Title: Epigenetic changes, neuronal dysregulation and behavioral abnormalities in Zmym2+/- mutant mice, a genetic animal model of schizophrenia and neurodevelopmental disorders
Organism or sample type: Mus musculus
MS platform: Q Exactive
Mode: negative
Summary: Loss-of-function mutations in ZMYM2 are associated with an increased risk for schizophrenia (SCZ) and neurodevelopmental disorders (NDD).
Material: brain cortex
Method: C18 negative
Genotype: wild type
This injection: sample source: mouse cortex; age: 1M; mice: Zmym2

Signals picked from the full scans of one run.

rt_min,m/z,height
17.23,122.976,7.4e5
17.23,132.057,6.7e5
17.23,171.067,5.6e5
17.23,186.078,5.1e5
17.23,213.089,5.0e5
17.23,121.052,4.7e5
17.23,159.067,4.7e5
17.23,158.047,4.5e5
17.23,184.062,4.3e5
17.23,147.068,4.1e5
17.23,134.036,3.8e5
17.23,89.014,3.8e5
17.23,122.036,3.5e5
17.23,198.078,3.3e5
17.23,108.020,3.2e5
17.23,93.009,3.2e5
17.24,117.929,8.7e5
17.26,90.009,8.9e5
17.26,107.036,8.3e5
17.26,145.052,3.9e5
17.26,116.025,3.4e5
17.26,135.894,1.2e6
17.28,136.891,2.0e6
17.29,107.036,5.9e5
17.30,133.999,2.2e6
17.33,150.013,3.6e5
17.35,131.036,4.2e5
17.36,135.895,1.2e6
17.36,138.970,5.5e5
17.38,107.036,2.5e6
17.38,145.052,1.3e6
17.38,83.025,1.0e6
17.38,107.044,1.0e6
17.38,90.009,7.1e5
17.38,130.041,6.1e5
17.38,133.052,5.4e5
17.38,172.062,5.0e5
17.38,92.025,4.5e5
17.38,116.025,4.0e5
17.38,118.041,3.9e5
17.38,132.057,3.9e5
17.38,91.030,3.7e5
17.38,213.089,3.6e5
17.38,186.078,3.2e5
17.39,107.036,1.2e6
17.39,149.988,6.9e5
17.40,83.025,8.3e5
17.40,156.012,3.2e5
17.41,131.036,1.9e6
17.41,107.036,1.1e6
17.41,130.041,7.4e5
17.41,157.052,5.7e5
17.41,172.062,5.2e5
17.41,120.057,5.0e5
17.41,171.067,3.8e5
17.41,213.089,3.6e5
17.41,149.988,7.5e5
17.41,141.017,7.4e5
17.42,465.303,7.4e5
17.42,137.892,3.4e5
17.43,131.036,1.6e6
17.43,130.041,7.0e5
17.43,157.052,5.6e5
17.43,172.063,3.9e5
17.43,171.067,3.5e5
17.43,120.057,3.4e5
17.43,155.036,3.2e5
17.43,145.052,8.4e5
17.43,133.052,4.3e5
17.43,90.009,3.6e5
17.47,133.999,2.7e6
17.47,146.011,1.5e6
17.47,110.007,1.4e6
17.47,150.991,1.3e6
17.47,135.895,1.1e6
17.47,149.989,8.1e5
17.47,146.966,8.0e5
17.47,89.024,7.5e5
17.47,121.029,6.3e5
17.47,117.929,5.1e5
17.47,139.015,4.4e5
17.47,136.999,4.3e5
17.47,133.052,3.2e5
17.47,107.044,3.1e5
17.50,131.036,8.9e5
17.50,146.011,1.3e6
17.50,110.007,1.1e6
17.50,135.894,9.4e5
17.50,141.017,6.6e5
17.50,150.004,3.4e5
17.51,107.036,2.9e6
17.51,145.052,1.8e6
17.51,90.009,1.4e6
17.51,83.025,1.2e6
17.51,130.041,1.1e6
17.51,157.052,7.7e5
17.51,133.052,7.5e5
17.51,172.062,7.4e5
17.51,92.025,6.6e5
17.51,116.025,6.1e5
17.51,118.041,5.5e5
17.51,120.057,5.5e5
17.51,213.089,5.0e5
17.51,91.030,5.0e5
17.51,132.057,4.1e5
17.51,171.067,4.0e5
17.51,159.067,3.9e5
17.51,147.067,3.8e5
17.51,121.052,3.6e5
17.54,107.036,1.7e6
17.54,131.036,1.6e6
17.54,145.052,1.2e6
17.54,90.009,8.0e5
17.54,130.041,7.1e5
17.54,133.052,5.8e5
17.54,157.052,5.2e5
17.54,116.025,4.6e5
17.54,118.041,4.4e5
17.54,92.025,4.1e5
17.54,91.030,3.4e5
17.55,135.894,8.4e5
17.56,131.036,1.7e6
17.56,145.052,9.4e5
17.56,90.009,8.7e5
17.56,130.041,7.3e5
17.56,116.025,4.8e5
17.56,157.052,4.5e5
17.56,172.062,4.0e5
17.56,92.025,3.9e5
17.57,110.007,9.3e5
17.58,133.052,4.2e5
17.59,136.891,2.5e6
17.59,107.036,2.3e6
17.59,131.036,1.8e6
17.59,145.052,1.2e6
17.59,83.025,1.2e6
17.59,130.041,5.3e5
17.59,157.052,4.8e5
17.59,120.057,4.7e5
17.59,132.057,4.6e5
17.59,92.025,4.6e5
17.59,172.063,4.5e5
17.59,118.041,4.0e5
17.59,91.030,4.0e5
17.59,116.025,3.6e5
17.59,213.089,3.5e5
17.59,186.078,3.4e5
17.60,135.894,7.4e5
17.60,150.002,3.6e5
17.63,131.036,1.1e6
17.63,135.895,8.1e5
17.63,130.041,4.3e5
17.63,157.052,4.0e5
17.65,131.036,6.4e5
17.65,145.052,5.3e5
17.65,107.044,4.3e5
17.65,133.052,3.4e5
17.67,625.514,2.9e6
17.67,598.495,5.7e5
17.67,133.052,3.2e5
17.68,136.891,2.2e6
17.68,622.540,1.2e6
17.68,110.007,9.1e5
17.68,107.036,7.6e5
17.68,145.052,3.9e5
17.70,131.036,9.9e5
17.70,130.041,5.6e5
17.70,157.052,3.8e5
17.73,626.518,1.1e6
17.73,135.895,8.2e5
17.73,146.011,1.1e6
17.76,107.036,2.0e6
17.76,130.041,9.6e5
17.76,149.988,8.0e5
17.76,157.052,7.4e5
17.76,120.057,6.1e5
17.76,132.057,4.5e5
17.76,171.067,4.1e5
17.76,147.067,3.4e5
17.76,186.078,3.2e5
17.76,131.036,2.9e6
17.76,311.295,2.7e6
17.76,136.891,2.5e6
17.76,107.036,2.4e6
17.76,133.999,2.3e6
17.76,145.052,1.8e6
17.76,90.009,1.5e6
17.76,150.991,1.1e6
17.76,83.025,1.1e6
17.76,110.007,9.4e5
17.76,116.025,8.6e5
17.76,135.894,7.1e5
17.76,149.989,6.9e5
17.76,92.025,6.8e5
17.76,172.062,6.1e5
17.76,118.041,6.1e5
17.76,91.030,5.5e5
17.76,117.020,4.5e5
17.76,155.036,3.7e5
17.76,141.020,3.3e5
17.79,107.044,6.6e5
17.80,107.036,5.7e5
17.82,136.891,1.8e6
17.82,337.311,1.6e6
17.82,131.036,6.1e5
17.84,136.891,1.9e6
17.84,110.007,9.7e5
17.84,135.894,6.6e5
17.85,107.036,1.3e6
17.85,131.036,1.3e6
17.85,145.052,7.7e5
17.85,130.041,5.0e5
17.85,133.052,4.0e5
17.85,157.052,3.6e5
17.85,172.062,3.3e5
17.87,145.052,6.5e5
17.87,90.009,5.9e5
17.87,149.975,3.3e5
17.89,131.036,1.0e6
17.89,130.041,4.3e5
17.90,136.891,2.1e6
17.90,146.011,1.1e6
17.90,110.007,1.0e6
17.90,149.989,7.8e5
17.90,135.894,7.8e5
17.90,149.988,7.6e5
17.90,149.976,3.5e5
17.92,107.036,8.0e5
17.92,145.052,4.3e5
17.97,131.036,2.4e6
17.97,107.036,2.3e6
17.97,145.052,1.6e6
17.97,107.044,1.4e6
17.97,90.009,1.3e6
17.97,83.025,1.0e6
17.97,130.041,8.8e5
17.97,157.052,7.5e5
17.97,133.052,7.2e5
17.97,116.025,6.7e5
17.97,172.062,6.1e5
17.97,92.025,6.0e5
17.97,120.057,5.7e5
17.97,91.030,5.6e5
17.97,118.041,5.5e5
17.97,132.057,5.0e5
17.97,147.067,3.8e5
17.97,171.067,3.5e5
17.97,213.089,3.4e5
17.97,186.078,3.3e5
17.97,155.036,3.3e5
17.97,121.052,3.2e5
17.99,136.891,1.9e6
17.99,133.999,1.9e6
17.99,146.011,1.1e6
17.99,110.007,9.0e5
18.00,149.988,7.4e5
18.02,107.036,4.8e5
18.02,131.036,3.2e5
18.02,133.999,1.8e6
18.02,149.989,6.8e5
18.05,136.891,1.9e6
18.07,133.999,1.9e6
18.07,135.894,7.1e5
18.07,139.015,4.4e5
18.08,110.008,9.3e5
18.08,149.988,8.7e5
18.09,136.891,2.7e6
18.09,135.895,9.0e5
18.09,463.327,3.4e5
18.10,131.036,7.4e5
18.11,107.036,7.2e5
18.11,83.025,6.2e5
18.12,133.999,2.1e6
18.12,131.036,1.7e6
18.12,145.052,9.5e5
18.12,116.025,6.4e5
18.12,130.041,5.9e5
18.12,149.989,5.7e5
18.12,157.052,5.2e5
18.12,92.025,3.9e5
18.12,118.041,3.9e5
18.12,141.020,3.5e5
18.12,117.020,3.4e5
18.12,91.030,3.3e5
18.12,136.891,2.2e6
18.12,146.011,1.2e6
18.12,110.007,1.0e6
18.12,150.011,3.6e5
18.14,133.999,1.9e6
18.14,107.036,1.0e6
18.14,133.052,3.4e5
18.16,141.017,6.3e5
18.17,120.057,3.3e5
18.17,172.062,3.2e5
18.17,141.017,6.9e5
18.17,149.988,6.5e5
18.20,107.036,7.2e5
18.20,149.988,5.3e5
18.21,135.894,6.6e5
18.26,107.036,1.0e6
18.27,141.017,8.6e5
18.27,133.999,2.1e6
18.27,110.007,1.1e6
18.27,158.939,1.1e6
18.27,149.989,7.9e5
18.27,146.966,7.7e5
18.27,135.894,6.7e5
18.27,121.029,6.1e5
18.27,89.024,6.1e5
18.27,136.999,3.9e5
18.27,149.988,6.9e5
18.28,131.036,1.3e6
18.28,145.052,8.7e5
18.28,90.009,7.8e5
18.28,116.025,3.6e5
18.29,83.025,6.1e5
18.30,135.894,5.7e5
18.31,133.999,2.1e6
18.31,131.036,2.0e6
18.31,130.041,8.8e5
18.31,171.067,4.1e5
18.31,139.015,3.8e5
18.31,92.025,3.5e5
18.31,121.052,3.2e5
18.32,107.036,1.5e6
18.32,145.052,8.5e5
18.32,107.044,7.3e5
18.32,157.052,6.8e5
18.32,133.052,6.2e5
18.32,120.057,5.7e5
18.32,172.062,5.5e5
18.32,132.057,4.0e5
18.32,213.089,3.6e5
18.32,116.025,3.5e5
18.32,147.067,3.4e5
18.32,186.078,3.3e5
18.32,131.036,1.6e6
18.32,83.025,8.2e5
18.32,130.041,7.1e5
18.33,136.891,2.2e6
18.33,135.894,8.1e5
18.33,121.029,5.3e5
18.33,150.013,3.9e5
18.34,107.036,9.4e5
18.34,145.052,6.9e5
18.34,107.044,6.0e5
18.34,90.009,5.5e5
18.35,133.999,1.8e6
18.35,146.011,1.1e6
18.39,131.036,1.3e6
18.39,145.052,9.1e5
18.39,149.988,6.5e5
18.39,90.009,5.7e5
18.39,130.041,5.0e5
18.39,116.025,4.3e5
18.39,157.052,4.2e5
18.39,118.041,3.2e5
18.40,133.999,1.7e6
18.40,107.036,1.2e6
18.40,133.052,3.8e5
18.41,145.052,3.4e5
18.43,131.036,1.1e6
18.43,130.041,4.9e5
18.43,157.052,4.0e5
18.45,136.891,2.1e6
18.45,146.011,1.1e6
18.45,130.041,5.9e5
18.45,157.052,4.4e5
18.46,133.999,2.1e6
18.46,150.991,1.1e6
18.46,107.036,1.0e6
18.46,158.939,9.7e5
18.46,135.894,7.4e5
18.46,120.057,3.4e5
18.46,83.025,9.8e5
18.47,110.007,1.1e6
18.47,141.017,8.0e5
18.47,121.029,6.0e5
18.47,116.928,1.2e6
18.48,131.036,1.3e6
18.49,146.011,1.1e6
18.49,149.988,7.6e5
18.49,145.052,5.5e5
18.49,133.052,5.3e5
18.49,156.012,3.6e5
18.50,136.891,2.1e6
18.50,133.999,2.0e6
18.50,135.895,6.9e5
18.53,136.891,2.1e6
18.53,107.036,1.6e6
18.53,145.052,1.1e6
18.53,150.991,1.0e6
18.53,107.044,8.5e5
18.53,90.009,7.7e5
18.53,130.041,6.5e5
18.53,116.025,5.5e5
18.53,157.052,5.5e5
18.53,149.999,5.2e5
18.53,133.052,4.4e5
18.53,120.057,4.2e5
